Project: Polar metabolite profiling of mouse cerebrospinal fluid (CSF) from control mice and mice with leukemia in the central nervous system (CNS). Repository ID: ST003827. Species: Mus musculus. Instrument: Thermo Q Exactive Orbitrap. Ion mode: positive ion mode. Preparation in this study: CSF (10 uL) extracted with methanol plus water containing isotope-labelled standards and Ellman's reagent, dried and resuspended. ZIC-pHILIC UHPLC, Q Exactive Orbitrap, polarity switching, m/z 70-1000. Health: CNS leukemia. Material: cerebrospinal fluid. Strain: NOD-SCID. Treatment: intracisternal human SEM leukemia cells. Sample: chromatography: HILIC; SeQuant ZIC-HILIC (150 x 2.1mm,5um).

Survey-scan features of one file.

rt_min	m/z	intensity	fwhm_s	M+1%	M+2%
4.79	203.091	1.6e5	16	-	-
4.79	248.095	1.6e5	17	-	-
4.82	138.055	2.1e6	27	-	-
4.82	434.934	3.1e5	14	-	-
4.82	230.157	3.0e5	29	-	-
4.82	257.185	2.1e5	24	-	-
4.82	119.089	1.7e5	13	-	-
4.82	197.055	1.3e5	16	-	-
4.84	154.097	9.3e5	22	-	-
4.84	233.113	8.3e5	40	-	-
4.84	325.102	1.8e5	16	-	-
4.84	383.217	1.8e5	22	-	-
4.84	113.023	1.6e5	29	-	-
4.84	185.083	1.5e5	14	-	-
4.84	210.087	1.3e5	52	-	-
4.84	145.049	1.3e5	38	-	-
4.84	193.083	1.2e5	19	-	-
4.84	403.004	1.2e5	44	-	-
4.87	165.066	1.2e6	30	-	-
4.87	140.107	5.2e5	11	-	-
4.87	100.075	1.4e5	11	-	-
4.87	275.094	1.3e5	6	-	-
4.89	120.102	2.2e6	10	-	-
4.89	229.154	2.2e6	33	-	-
4.89	221.092	1.1e6	29	-	-
4.89	206.044	4.6e5	25	-	-
4.89	118.065	3.8e5	21	-	-
4.89	210.043	3.8e5	49	-	-
4.89	233.091	3.7e5	57	-	-
4.89	252.097	3.0e5	24	-	-
4.89	215.139	2.5e5	71	-	-
4.89	286.111	2.0e5	36	-	-
4.89	168.113	1.9e5	29	-	-
4.89	335.116	1.6e5	24	-	-
4.89	139.058	1.6e5	22	-	-
4.89	208.060	1.5e5	24	-	-
4.89	228.097	1.5e5	48	-	-
4.92	154.159	2.3e5	17	-	-
4.92	238.071	2.3e5	33	-	-
4.92	256.967	1.5e5	13	-	-
4.92	190.086	1.3e5	16	-	-
4.95	301.139	1.5e6	24	15	-
4.95	111.081	1.1e6	24	-	-
4.95	176.121	3.2e5	13	-	-
4.95	199.116	2.8e5	24	-	-
4.95	129.109	1.5e5	11	-	-
4.97	128.101	1.6e6	22	-	-
4.97	124.085	5.2e5	19	-	-
4.97	200.055	4.3e5	62	-	-
4.97	283.128	2.7e5	19	-	-
4.97	144.081	1.3e5	16	-	-
5.00	373.123	5.3e5	29	24	-
5.00	240.078	3.6e5	8	-	-
5.00	158.090	3.1e5	25	-	-
5.00	254.093	1.9e5	14	-	-
5.00	265.110	1.5e5	19	-	-
5.00	128.107	1.3e5	19	-	-
5.00	263.095	1.2e5	13	-	-
5.03	233.084	4.8e5	41	-	-
5.03	217.139	4.7e5	22	-	-
5.03	121.069	3.6e5	43	-	-
5.03	140.079	3.5e5	22	-	-
5.03	264.133	3.3e5	30	-	-
5.03	103.054	2.4e5	22	-	-
5.03	300.071	1.8e5	30	-	-
5.05	150.076	5.3e5	29	-	-
5.05	152.107	4.3e5	22	-	-
5.05	245.059	3.7e5	21	-	-
5.05	169.084	2.5e5	29	-	-
5.05	178.117	2.0e5	24	-	-
5.05	282.117	1.8e5	44	-	-
5.05	299.087	1.4e5	27	-	-
5.05	149.060	1.4e5	30	-	-
5.08	418.007	2.1e5	71	-	-
5.08	174.057	1.3e5	24	-	-
5.11	130.086	3.0e5	32	-	-
5.11	244.128	2.2e5	65	-	-
5.11	396.979	1.9e5	48	-	-
5.13	266.113	2.6e5	43	-	-
5.13	152.082	2.2e5	19	-	-
5.13	182.190	2.0e5	21	-	-
5.13	198.080	1.2e5	14	-	-
5.16	124.063	8.3e5	35	-	-
5.16	330.081	5.7e5	32	-	-
5.16	115.039	5.1e5	16	-	-
5.16	364.123	4.4e5	40	-	-
5.16	184.079	2.1e5	22	-	-
5.16	244.111	1.2e5	11	-	-
5.19	160.060	1.1e6	36	-	-
5.19	233.065	5.0e5	22	-	-
5.19	544.032	4.0e5	46	37	-
5.21	144.982	2.2e6	10	-	-
5.21	112.050	7.9e5	19	-	-
5.21	414.028	5.1e5	73	-	-
5.21	116.034	3.7e5	17	-	-
5.21	291.118	2.0e5	59	-	-
5.21	205.070	1.9e5	44	-	-
5.21	136.039	1.8e5	13	-	-
5.21	97.028	1.6e5	19	-	-
5.21	413.960	1.5e5	52	-	-
